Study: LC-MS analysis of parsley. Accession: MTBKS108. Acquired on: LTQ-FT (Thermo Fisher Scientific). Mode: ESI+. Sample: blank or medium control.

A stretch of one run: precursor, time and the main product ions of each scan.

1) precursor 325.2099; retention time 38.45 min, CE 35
# MAIN PEAKS (10-100%)
268.2292; 269.1974
# OTHER PEAKS (0-10%)
212.0707; 213.1899; 307.1757

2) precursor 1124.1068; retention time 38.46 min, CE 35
# MAIN PEAKS (10-100%)
790.5542; 891.2318; 891.9052; 990.9258; 996.6829; 1114.7074; 1124.1077

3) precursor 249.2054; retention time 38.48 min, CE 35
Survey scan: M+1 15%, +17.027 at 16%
# MAIN PEAKS (10-100%)
114.9258; 173.0104
# OTHER PEAKS (0-10%)
114.0944; 116.9479; 158.9950; 171.2023; 175.1190; 193.1331; 203.0663; 206.9349; 208.0410; 220.8756; 231.0958

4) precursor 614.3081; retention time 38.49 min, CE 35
# MAIN PEAKS (10-100%)
295.8619; 419.5146; 459.2263; 461.2056; 468.5192; 520.2374; 533.6342; 544.1866; 548.9428; 554.6431; 567.6188; 571.1222; 572.9761; 592.6003; 595.8340; 597.0425; 599.8102
# OTHER PEAKS (0-10%)
451.1548; 485.0718

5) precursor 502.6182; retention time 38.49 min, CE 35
# MAIN PEAKS (10-100%)
281.1531; 406.8756; 455.6992; 456.4057; 457.3994; 479.4267; 484.2549; 485.2762; 486.1228
# OTHER PEAKS (0-10%)
272.0766; 291.1906; 309.9744; 404.0844; 410.2359; 444.1920; 446.6942; 448.9932; 458.1248; 461.7380; 478.5419

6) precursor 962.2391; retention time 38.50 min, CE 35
# MAIN PEAKS (10-100%)
863.3577; 926.1097; 932.6249; 944.1595; 947.4995

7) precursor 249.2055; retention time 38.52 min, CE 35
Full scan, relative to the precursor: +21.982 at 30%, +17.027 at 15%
# MAIN PEAKS (10-100%)
114.9106; 172.9100
# OTHER PEAKS (0-10%)
101.0665; 117.0019; 174.9735; 193.0546; 202.9938; 208.0010; 225.8419; 231.0675

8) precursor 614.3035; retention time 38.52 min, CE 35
# MAIN PEAKS (10-100%)
282.9311; 441.8271; 520.4387; 559.9228; 568.1364; 573.2751; 574.0607; 577.8485; 584.9225; 589.0853; 595.9740; 596.8262; 598.1583; 609.2905
# OTHER PEAKS (0-10%)
400.4056; 550.3328; 561.0755; 569.8649

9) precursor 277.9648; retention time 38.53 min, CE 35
# MAIN PEAKS (10-100%)
235.2195; 236.0736; 237.0958; 259.2305; 260.0002
# OTHER PEAKS (0-10%)
175.1284; 189.0238; 219.2240; 231.0418; 232.2252; 241.2816; 250.9420

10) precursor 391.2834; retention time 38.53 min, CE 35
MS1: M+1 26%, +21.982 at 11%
# MAIN PEAKS (10-100%)
149.0257; 150.0922; 167.0677; 168.0559; 253.8878; 261.0278; 262.0139; 278.9601; 279.9935; 329.2101; 346.2885; 347.3030; 350.9037; 373.9384
# OTHER PEAKS (0-10%)
121.1284; 141.9160; 222.9241; 247.9274; 273.9320; 293.3218; 311.2054; 315.0269; 331.7523; 348.7821

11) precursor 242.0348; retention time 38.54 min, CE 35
# MAIN PEAKS (10-100%)
196.1142; 199.0976; 201.0267; 224.2228
# OTHER PEAKS (0-10%)
148.9301; 154.9363; 170.9640; 182.1551; 187.2083; 196.9977; 198.0419; 203.8752; 210.0531; 211.9654; 214.2157; 220.8918; 238.0639

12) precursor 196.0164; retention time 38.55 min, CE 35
# MAIN PEAKS (10-100%)
138.0635; 139.0328; 150.9850; 154.8661
# OTHER PEAKS (0-10%)
89.0609; 133.0690; 134.0462; 135.0467; 136.0342; 151.9722; 161.1232; 163.0579; 177.2236; 178.1645

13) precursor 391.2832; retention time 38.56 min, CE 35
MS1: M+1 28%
# MAIN PEAKS (10-100%)
148.9411; 150.0109; 166.7901; 278.9612; 280.0760; 350.9920; 374.1472; 375.1746; 380.6552
# OTHER PEAKS (0-10%)
140.9036; 167.8310; 260.0376; 260.7812; 269.1548; 276.1764; 346.0727; 346.7335; 352.8365; 365.1022; 367.0888; 382.6754

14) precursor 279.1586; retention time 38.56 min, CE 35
# MAIN PEAKS (10-100%)
149.0093; 167.1270; 204.9279; 261.0385
# OTHER PEAKS (0-10%)
193.2211; 201.0692; 233.1884; 236.2561; 237.0715; 237.9715; 251.2515; 258.2557; 262.1923

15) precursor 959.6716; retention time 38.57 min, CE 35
# MAIN PEAKS (10-100%)
835.4973; 861.9833; 902.3699; 910.3372; 936.8936; 941.7107; 947.5477
# OTHER PEAKS (0-10%)
672.1176

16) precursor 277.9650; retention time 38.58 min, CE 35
# MAIN PEAKS (10-100%)
235.2129; 236.8614; 259.2252
# OTHER PEAKS (0-10%)
163.0877; 204.2162; 217.1846; 221.0049; 231.2651; 232.1220; 232.9559; 248.9371; 250.0268; 254.7180; 261.1824

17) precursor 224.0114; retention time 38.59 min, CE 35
# MAIN PEAKS (10-100%)
182.8880; 207.1283
# OTHER PEAKS (0-10%)
152.0483; 153.1658; 154.0688; 204.9683; 206.0629; 208.0334

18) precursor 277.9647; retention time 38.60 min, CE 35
# MAIN PEAKS (10-100%)
235.2438; 236.7590; 259.2588; 260.1971
# OTHER PEAKS (0-10%)
166.0955; 175.1387; 177.1251; 220.8668; 231.1862; 232.0194; 248.1346; 249.8459; 254.9952

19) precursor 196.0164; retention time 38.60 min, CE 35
# MAIN PEAKS (10-100%)
138.0043; 139.0814; 154.9440
# OTHER PEAKS (0-10%)
110.0090; 133.0467; 134.0768; 151.9692; 177.1810; 178.0594

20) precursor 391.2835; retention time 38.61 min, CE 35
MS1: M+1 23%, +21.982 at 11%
# MAIN PEAKS (10-100%)
148.9890; 149.9549; 167.0088; 167.9467; 279.0458; 280.0041; 328.7995; 346.2872; 350.9860; 374.0773
# OTHER PEAKS (0-10%)
120.8417; 128.8575; 155.1247; 174.7900; 253.1525; 257.1895; 262.0389; 316.1130; 328.0490; 347.2225; 348.6862; 356.2924; 362.7079; 375.2711

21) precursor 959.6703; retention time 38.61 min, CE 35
# MAIN PEAKS (10-100%)
810.9537; 815.8391; 852.2347; 913.2613; 916.5922; 921.0783; 939.0262; 941.9910

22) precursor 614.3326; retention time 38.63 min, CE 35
# MAIN PEAKS (10-100%)
433.3890; 462.4250; 522.0693; 532.8337; 567.5450; 569.7381; 572.3212; 573.1487; 577.9343; 578.6253; 588.1411; 595.9799; 596.7446; 597.9853; 600.2975
# OTHER PEAKS (0-10%)
568.1801

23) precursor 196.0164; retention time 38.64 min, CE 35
# MAIN PEAKS (10-100%)
137.9999; 139.0754; 154.9366
# OTHER PEAKS (0-10%)
149.0563; 151.1784; 151.9966; 163.0691; 177.2197; 178.1251; 179.1900; 184.0553

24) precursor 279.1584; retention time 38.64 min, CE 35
# MAIN PEAKS (10-100%)
149.0144; 167.0959; 204.9861; 237.9018; 261.0747
# OTHER PEAKS (0-10%)
160.8955; 175.0733; 197.0919; 201.0616; 203.1314; 234.0476; 235.2437; 251.1736

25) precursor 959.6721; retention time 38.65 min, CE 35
# MAIN PEAKS (10-100%)
822.9810; 879.3344; 887.6418; 901.6862; 913.1445; 915.8311; 936.2714

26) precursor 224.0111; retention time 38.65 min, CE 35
# MAIN PEAKS (10-100%)
182.9485; 207.1337
# OTHER PEAKS (0-10%)
152.1645; 153.0242; 178.0532; 194.9611; 200.8251; 205.2033; 206.0760; 208.0030; 209.9542

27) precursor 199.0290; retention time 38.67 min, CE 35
# MAIN PEAKS (10-100%)
69.0367; 81.0393; 82.9462; 96.9457; 107.0552; 111.0321; 157.8703
# OTHER PEAKS (0-10%)
67.0265; 70.9747; 72.0786; 78.9803; 84.0863; 85.0412; 86.0220; 92.9383; 95.0344; 96.0198; 97.9939; 100.0358; 109.0145; 114.0222; 121.0963; 124.0764; 125.0286; 128.1289; 135.0826; 139.0854; 156.1837; 180.1857; 181.1036

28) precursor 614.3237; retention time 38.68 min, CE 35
# MAIN PEAKS (10-100%)
272.7847; 315.2402; 426.7354; 520.1584; 528.9570; 550.8185; 568.6953; 569.8781; 572.5894; 584.9690; 590.5172; 596.1666; 596.9359; 605.6283
# OTHER PEAKS (0-10%)
281.9483; 322.7775; 422.2502; 466.3397; 468.6749; 526.1090; 547.5915; 592.1773; 592.8264; 595.1909

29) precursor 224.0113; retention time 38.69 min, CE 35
# MAIN PEAKS (10-100%)
153.0683; 182.9057; 200.9462; 206.1140; 207.0953
# OTHER PEAKS (0-10%)
147.0295; 152.0368; 165.1112; 179.2118; 205.0701; 208.1041

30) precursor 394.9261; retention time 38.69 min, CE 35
# MAIN PEAKS (10-100%)
143.0516; 151.0625; 187.1458; 223.1670; 231.8829; 265.1883; 291.0786; 293.1813; 331.2772; 339.3839; 349.2249; 350.2386; 353.2989; 354.0329; 373.0826; 376.7690; 378.8226; 380.1954; 382.6531
# OTHER PEAKS (0-10%)
149.0798; 235.1349; 249.1742; 300.3343; 310.8580; 320.0901; 333.1003; 348.2442; 366.9957

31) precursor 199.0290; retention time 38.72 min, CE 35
# MAIN PEAKS (10-100%)
68.9948; 82.9791; 95.1114; 96.9781; 107.0450; 110.9894; 121.0255; 157.9030
# OTHER PEAKS (0-10%)
67.0531; 70.9644; 72.0922; 79.0109; 80.9994; 84.0790; 85.0726; 86.0644; 92.9511; 98.0468; 99.9606; 109.0243; 114.0288; 125.0573; 128.1073; 135.1484; 156.1487; 163.1315; 181.0977

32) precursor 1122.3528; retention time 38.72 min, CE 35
# MAIN PEAKS (10-100%)
778.0996; 878.1847; 879.2119; 890.1909; 990.1036; 991.0747
# OTHER PEAKS (0-10%)
566.1809; 567.1225; 617.3026; 746.1028; 766.5234; 779.1603; 790.2562; 835.7802; 838.0693; 970.1179; 995.6025; 1080.6165

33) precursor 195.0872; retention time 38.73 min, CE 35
# MAIN PEAKS (10-100%)
137.9483
# OTHER PEAKS (0-10%)
88.9945; 110.0469; 132.9633; 151.0557; 151.8945; 154.0296; 177.1059

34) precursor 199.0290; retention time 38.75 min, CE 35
# MAIN PEAKS (10-100%)
69.0438; 81.0038; 82.9836; 97.0878; 107.0468; 111.0712; 157.9763
# OTHER PEAKS (0-10%)
67.0623; 70.0183; 71.0703; 72.0415; 79.0647; 84.0543; 84.9743; 85.9706; 93.0566; 95.0603; 96.1043; 98.1373; 100.1095; 109.0545; 110.0111; 114.1065; 121.0281; 128.1299; 139.0987; 156.1696; 163.1461; 180.2062; 181.1524

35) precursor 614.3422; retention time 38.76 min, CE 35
# MAIN PEAKS (10-100%)
418.1461; 464.4404; 501.0667; 515.0395; 517.0981; 518.4198; 538.6649; 550.9551; 554.9719; 564.1949; 564.9312; 567.3660; 568.3459; 572.7941; 577.3654; 584.2781; 590.1108; 595.8648; 600.1049
# OTHER PEAKS (0-10%)
448.1298

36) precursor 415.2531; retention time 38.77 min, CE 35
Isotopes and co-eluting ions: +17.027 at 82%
# MAIN PEAKS (10-100%)
133.0871; 175.0298; 177.0320; 221.0041; 265.1715; 283.3361; 287.0009; 309.1188; 327.2846; 345.1342; 371.3723; 373.9270; 379.7019; 396.6680; 397.3623; 397.9844
# OTHER PEAKS (0-10%)
149.0749; 199.8122; 223.2714; 242.1843; 243.1539; 255.3131; 259.9915; 266.9841; 273.3272; 291.2319; 299.0571; 301.1851; 302.2439; 316.8823; 353.0805; 356.0312; 358.6879; 368.2132; 369.2489; 382.8807

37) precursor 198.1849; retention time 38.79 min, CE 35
# MAIN PEAKS (10-100%)
67.0279; 69.0356; 79.0068; 81.0136; 83.0641; 86.0884; 92.9769; 95.0145; 96.9530; 100.1000; 107.0107; 109.0666; 111.0508; 114.1011; 121.1055; 125.0046; 128.0297; 135.0580; 156.9876; 180.0282; 181.1630
# OTHER PEAKS (0-10%)
81.9658; 84.0091; 91.0374; 99.0257; 105.0436; 123.1118; 137.0502; 138.1591; 139.0643; 142.1854; 170.2123

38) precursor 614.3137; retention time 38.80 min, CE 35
# MAIN PEAKS (10-100%)
496.8848; 533.3729; 570.2355; 573.0223; 581.6746; 596.2490; 597.1426
# OTHER PEAKS (0-10%)
248.9440; 305.3812; 335.9142; 459.0169; 567.7437; 579.2154; 588.7220; 611.2378

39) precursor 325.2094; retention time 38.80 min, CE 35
# MAIN PEAKS (10-100%)
268.1784; 269.1555
# OTHER PEAKS (0-10%)
212.1455; 213.0286; 307.0257

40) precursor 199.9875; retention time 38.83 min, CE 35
# MAIN PEAKS (10-100%)
158.8492
